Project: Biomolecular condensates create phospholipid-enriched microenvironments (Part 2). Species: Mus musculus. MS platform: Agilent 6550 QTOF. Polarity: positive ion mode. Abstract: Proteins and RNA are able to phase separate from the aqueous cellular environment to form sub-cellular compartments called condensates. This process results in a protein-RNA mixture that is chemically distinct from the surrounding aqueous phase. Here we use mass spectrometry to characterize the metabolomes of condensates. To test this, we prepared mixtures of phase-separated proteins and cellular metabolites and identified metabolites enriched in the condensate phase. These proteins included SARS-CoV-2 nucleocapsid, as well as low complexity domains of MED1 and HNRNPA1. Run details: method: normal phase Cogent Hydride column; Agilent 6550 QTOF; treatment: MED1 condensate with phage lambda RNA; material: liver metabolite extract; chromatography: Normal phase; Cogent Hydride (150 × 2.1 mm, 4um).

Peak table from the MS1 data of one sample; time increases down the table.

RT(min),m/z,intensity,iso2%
4.80,299.3,2.4e4,-
4.82,241.2,3.2e4,-
4.82,609.1,2.9e4,-
4.82,133.1,2.2e4,-
4.82,271.2,2.2e4,-
4.83,654.3,2.1e4,-
4.85,353.2,2.5e4,-
4.90,255.2,2.6e4,-
4.90,313.3,2.5e4,-
4.90,297.3,2.2e4,-
5.25,168.0,2.7e4,-
5.31,992.2,2.4e4,-
5.59,1036.8,3.0e4,-
5.61,289.1,2.5e4,-
6.04,1080.8,2.4e4,-
6.44,129.1,3.1e4,-
6.67,793.2,2.8e4,-
6.77,593.4,3.1e4,-
7.05,615.5,2.9e4,-
7.56,659.5,3.1e4,-
7.66,931.2,2.7e4,-
7.70,129.1,2.5e4,-
8.16,608.1,2.9e4,-
8.29,901.2,3.2e4,-
8.61,546.3,2.8e4,-
8.77,316.1,2.9e4,-
8.80,331.1,2.6e4,-
8.80,360.2,2.3e4,-
8.82,546.3,3.1e4,-
8.82,322.1,2.9e4,-
8.85,830.6,2.9e4,-
8.87,173.1,2.6e4,-
8.90,888.6,2.8e4,-
8.95,696.4,2.6e4,-
8.97,858.5,2.7e4,-
8.99,174.1,2.3e4,-
9.00,291.1,3.0e4,-
9.04,641.1,2.4e4,-
9.05,852.2,2.7e4,-
9.09,482.1,2.5e4,-
9.09,143.1,2.0e4,-
9.10,238.1,2.5e4,-
9.12,146.0,2.6e4,-
9.18,324.1,2.5e4,-
9.18,308.1,2.5e4,-
9.22,734.6,2.6e4,-
9.27,364.1,2.4e4,-
9.28,360.2,3.1e4,-
9.28,346.2,2.9e4,-
9.28,376.2,2.8e4,-
9.28,374.3,2.5e4,-
9.28,402.3,2.4e4,-
9.28,430.3,2.3e4,-
9.28,388.3,2.2e4,-
9.28,386.3,2.0e4,-
9.28,145.1,1.9e4,-
9.28,344.2,1.9e4,-
9.28,390.2,1.8e4,-
9.28,372.3,1.8e4,-
9.30,754.4,3.2e4,-
9.30,391.3,3.0e4,-
9.30,388.3,2.5e4,-
9.30,430.4,2.5e4,-
9.30,196.1,2.3e4,-
9.30,416.3,2.1e4,-
9.30,404.3,2.0e4,-
9.30,444.4,1.9e4,-
9.30,444.3,1.9e4,-
9.30,386.3,1.9e4,-
9.30,418.3,1.6e4,-
9.32,330.2,2.1e4,-
9.32,414.3,1.7e4,-
9.33,174.1,3.1e4,-
9.33,647.1,2.5e4,-
9.35,740.5,1.8e4,-
9.42,190.1,2.9e4,-
9.42,703.0,2.3e4,-
9.43,206.1,2.6e4,-
9.43,643.1,2.1e4,-
9.45,255.2,2.5e4,-
9.46,701.0,2.4e4,-
9.46,269.2,2.3e4,-
9.50,271.2,1.9e4,-
9.52,241.2,2.6e4,-
9.52,285.2,2.0e4,-
9.52,268.1,2.0e4,-
9.53,147.1,3.2e4,-
9.53,269.2,2.3e4,-
9.53,299.3,2.0e4,-
9.53,415.2,1.9e4,-
9.55,61.0,2.3e4,-
9.55,262.1,2.2e4,-
9.55,654.3,1.9e4,-
9.56,251.0,3.3e4,-
9.56,313.3,2.2e4,-
9.56,213.2,1.9e4,-
9.56,364.1,1.9e4,-
9.56,274.1,1.8e4,-
9.56,297.3,1.7e4,-
9.58,121.1,2.5e4,-
9.58,227.2,2.3e4,-
9.60,279.1,2.5e4,-
9.60,233.1,1.8e4,-
9.61,222.1,2.1e4,-
9.63,134.1,2.6e4,-
9.70,146.1,3.0e4,-
9.70,104.1,2.8e4,-
9.75,963.2,2.9e4,-
9.85,224.1,2.6e4,-
9.86,656.1,3.0e4,-
9.88,351.0,2.6e4,-
9.90,346.0,2.9e4,-
9.91,259.1,3.3e4,-
9.91,59.1,3.1e4,-
9.93,318.3,2.8e4,-
9.96,235.1,2.0e4,-
9.98,176.1,2.7e4,-
9.99,106.0,3.0e4,-
10.01,640.1,2.7e4,-
10.13,310.1,2.5e4,-
10.13,703.6,2.5e4,-
10.14,176.1,2.2e4,-
10.16,131.1,2.7e4,-
10.16,504.3,2.0e4,-
10.19,306.1,2.8e4,-
10.28,372.1,2.6e4,-
10.31,173.1,3.0e4,-
10.36,161.1,2.6e4,-
10.52,173.1,2.8e4,-
10.61,249.1,3.1e4,-
11.04,161.1,3.3e4,-
11.19,173.0,2.9e4,-
11.23,268.2,2.9e4,-
11.27,100.1,3.1e4,-
11.29,191.1,3.3e4,-
11.37,159.1,3.2e4,-
11.40,173.1,3.2e4,-
11.42,265.0,3.0e4,-
11.42,60.0,2.6e4,-
11.42,570.4,2.5e4,-
11.47,238.2,2.2e4,-
11.50,338.3,3.0e4,-
11.50,224.1,2.9e4,-
11.53,672.2,2.5e4,-
11.53,224.2,2.0e4,-
11.55,254.2,2.7e4,-
11.55,307.6,2.3e4,-
11.55,252.2,2.0e4,-
11.57,232.1,2.5e4,-
11.57,153.1,1.9e4,-
11.58,202.1,2.5e4,-
11.58,169.1,2.1e4,-
11.62,592.4,2.9e4,-
11.62,260.2,2.9e4,-
11.63,508.2,2.9e4,-
11.63,192.2,2.7e4,-
11.63,428.0,1.9e4,-
11.71,357.0,2.6e4,-
11.71,257.9,2.4e4,-
11.73,629.2,2.3e4,-
11.75,739.2,2.8e4,-
11.75,681.2,2.5e4,-
11.77,433.2,2.6e4,-
11.78,188.1,1.9e4,-
11.78,350.2,1.9e4,-
11.78,453.2,1.7e4,-
11.81,202.2,2.1e4,-
11.83,274.2,1.6e4,-
11.86,614.4,2.3e4,-
11.86,317.1,2.1e4,-
11.86,905.1,1.6e4,-
11.86,614.9,1.4e4,-
11.90,168.1,2.6e4,-
11.91,309.0,3.1e4,-
11.93,915.2,2.9e4,-
11.96,624.1,1.2e4,-
12.00,695.4,2.5e4,-
12.06,473.3,2.5e4,-
12.08,636.4,2.5e4,-
12.10,636.9,1.6e4,-
12.29,901.2,2.8e4,-
12.29,236.1,1.8e4,-
12.31,304.2,2.5e4,-
12.31,658.4,2.3e4,-
12.33,60.0,1.9e4,-
12.41,930.2,1.7e4,-
12.49,366.2,1.8e4,-
12.49,680.4,1.6e4,-
12.54,148.1,2.4e4,-
12.56,159.1,2.8e4,-
12.56,131.1,2.1e4,-
12.56,785.2,1.8e4,-
12.56,129.1,1.6e4,-
12.62,222.1,1.8e4,-
12.89,930.2,1.7e4,-
13.17,901.2,2.9e4,-
13.48,316.1,2.4e4,-
13.54,329.1,2.1e4,-
13.62,236.1,2.0e4,-
13.67,304.2,2.5e4,-
13.96,100.1,2.8e4,-
14.11,262.2,3.1e4,-
14.25,372.1,2.6e4,-
14.41,174.1,2.7e4,-
14.74,372.1,2.8e4,-
15.30,129.1,2.6e4,-
16.53,174.1,3.0e4,-
16.88,236.1,3.3e4,-
18.51,321.1,2.0e4,-
19.03,629.2,1.9e4,-
19.13,368.1,1.6e4,-
19.16,393.1,1.1e4,-
19.18,695.4,1.0e4,-
19.23,359.0,1.4e4,-
19.23,651.1,1.1e4,-
19.27,331.1,2.6e4,-
19.27,393.1,1.2e4,-
19.29,105.0,2.0e4,-
19.32,64.0,2.4e4,-
19.44,318.1,2.1e4,-
19.51,106.1,1.2e4,-
19.74,249.1,1.3e4,-
21.11,321.1,2.6e4,-
21.41,222.1,1.6e4,-
21.44,249.1,1.4e4,-
22.40,129.1,1.0e4,-
22.57,306.1,9.9e3,-
22.71,383.3,1.1e4,-
22.73,249.1,1.8e4,-
22.82,279.0,8.4e3,-
22.82,618.9,7.9e3,-
22.82,310.1,7.8e3,-
22.83,392.0,1.4e4,-
22.86,279.0,1.1e4,-
22.90,321.1,1.8e4,-
22.90,317.9,9.8e3,-
22.91,198.2,5.5e3,-
22.95,514.9,1.5e4,-
22.95,310.1,7.4e3,-
22.96,616.9,1.2e4,-
22.98,321.1,2.0e4,-
22.98,721.9,6.3e3,-
22.98,517.9,5.9e3,-
22.98,720.9,5.5e3,-
23.00,117.1,6.6e3,-
23.01,310.1,9.8e3,-
23.01,173.1,5.7e3,-
23.01,255.0,5.5e3,-
23.03,143.1,7.1e3,-
23.03,538.9,6.0e3,-
23.05,279.0,1.2e4,-
23.05,622.9,5.8e3,-
23.08,121.1,6.5e3,-
23.08,187.1,6.3e3,-
23.10,333.0,1.1e4,-
23.11,261.0,6.9e3,-
23.14,617.9,1.8e4,-
23.14,417.0,8.6e3,-
23.20,243.0,6.9e3,-
23.21,418.0,1.6e4,-
23.23,437.0,8.8e3,-
23.25,327.0,2.1e4,-
23.25,528.0,1.2e4,-
23.25,518.9,1.1e4,-
23.26,512.9,2.1e4,-
23.26,461.4,7.9e3,-
23.28,515.9,9.6e3,-
23.29,237.0,7.6e3,-
23.44,275.0,9.2e3,-
23.48,339.0,8.3e3,-
23.49,367.2,1.5e4,-
23.51,249.1,3.1e4,-
23.51,462.0,9.0e3,-
23.51,163.1,7.9e3,-
23.56,289.0,1.5e4,-
23.56,317.1,9.8e3,-
23.58,249.1,2.8e4,-
23.59,291.1,8.4e3,-
23.61,215.0,1.5e4,-
23.62,236.1,3.1e4,-
23.68,249.1,2.6e4,-
23.68,383.3,1.1e4,-
23.71,436.0,2.6e4,-
23.71,303.0,1.3e4,-
23.76,184.1,1.5e4,-
23.77,342.0,1.9e4,-
23.82,249.1,2.5e4,-
23.82,317.0,8.6e3,-
23.86,357.0,2.4e4,-
23.87,340.0,1.8e4,-
23.87,435.0,1.3e4,-
23.89,330.1,3.0e4,-
23.89,225.1,1.1e4,-
23.96,249.1,2.7e4,-
23.97,250.0,3.0e4,-
23.97,222.1,2.0e4,-
24.04,321.1,3.0e4,-
24.04,280.0,2.8e4,-
24.11,119.1,1.4e4,-
24.12,241.0,1.1e4,-
24.20,372.0,1.7e4,-
24.20,262.0,1.4e4,-
24.22,229.0,1.3e4,-
24.24,317.1,9.6e3,-
24.27,306.1,1.4e4,-
24.27,217.1,1.0e4,-
24.29,330.1,3.0e4,-
24.30,310.1,1.7e4,-
24.30,539.9,9.3e3,-
24.32,279.0,1.5e4,-
24.52,306.1,1.2e4,-
25.11,296.1,2.4e4,-
25.39,247.1,2.6e4,-
25.96,367.2,1.0e4,-
26.29,331.1,1.0e4,-
26.29,225.1,7.8e3,-
26.39,163.1,1.0e4,-
26.39,368.0,5.1e3,-
26.42,111.1,3.0e4,-
26.42,629.2,1.4e4,-
26.42,638.1,5.9e3,-
26.44,337.1,1.4e4,-
26.44,119.1,1.2e4,-
26.44,433.2,9.2e3,-
26.44,129.1,5.3e3,-
26.44,81.0,4.5e3,-
26.44,227.2,4.3e3,-
26.45,176.1,2.9e4,-
26.45,462.1,2.2e4,-
26.45,143.1,9.4e3,-
26.45,255.2,5.1e3,-
26.47,645.1,1.7e4,-
26.47,149.1,1.4e4,-
26.47,147.1,9.2e3,-
26.47,411.0,4.4e3,-
26.47,217.1,3.0e3,-
26.49,375.0,4.0e3,-
26.50,353.0,2.8e4,-
26.50,661.1,1.5e4,-
26.50,683.1,8.5e3,-
26.52,156.1,2.5e4,-
26.52,226.2,1.3e4,-
26.52,212.2,1.2e4,-
26.52,391.0,1.1e4,-
26.52,721.0,6.0e3,-
26.52,209.1,5.8e3,-
26.52,355.1,3.4e3,-
26.54,143.1,2.3e4,-
26.54,129.1,1.8e4,-
26.54,255.2,1.3e4,-
26.54,97.1,7.8e3,-
26.54,428.9,7.1e3,-
26.54,217.1,6.7e3,-
26.54,287.2,5.6e3,-
26.54,122.1,5.1e3,-
26.54,189.1,4.5e3,-
26.54,327.2,2.7e3,-
26.55,223.0,1.8e4,-
26.55,124.1,9.6e3,-
26.55,175.0,5.3e3,-
26.55,153.1,4.9e3,-
26.55,466.9,4.2e3,-
26.55,195.1,2.9e3,-
26.55,761.0,2.9e3,-
26.57,530.8,3.3e4,-
26.57,155.1,3.2e4,27
26.57,156.0,2.8e4,-
26.57,580.9,2.8e4,-
26.57,88.1,2.6e4,-
26.57,242.3,2.4e4,-
26.57,678.8,2.4e4,-
26.57,316.9,2.0e4,-
26.57,218.9,2.0e4,-
26.57,125.1,1.9e4,-
26.57,432.9,1.8e4,-
26.57,193.1,1.8e4,-
26.57,41.0,1.7e4,-
26.57,192.1,1.7e4,-
26.57,278.2,1.6e4,-
26.57,446.9,1.4e4,-
26.57,776.8,1.4e4,-
26.57,86.1,1.4e4,-
26.57,173.0,1.3e4,-
26.57,116.1,1.2e4,-
26.57,383.0,1.2e4,-
26.57,130.1,1.2e4,-
26.57,484.9,1.1e4,-
26.57,130.2,1.1e4,-
26.57,582.9,1.1e4,-
26.57,119.1,1.1e4,-
26.57,122.1,1.0e4,-
26.57,116.1,1.0e4,-
26.57,206.1,1.0e4,-
26.57,130.1,9.9e3,-
26.57,161.1,9.8e3,-
26.57,222.2,9.8e3,-
26.57,234.2,9.7e3,-
26.57,99.1,9.1e3,-
26.57,185.1,9.1e3,-
26.57,291.1,9.0e3,-
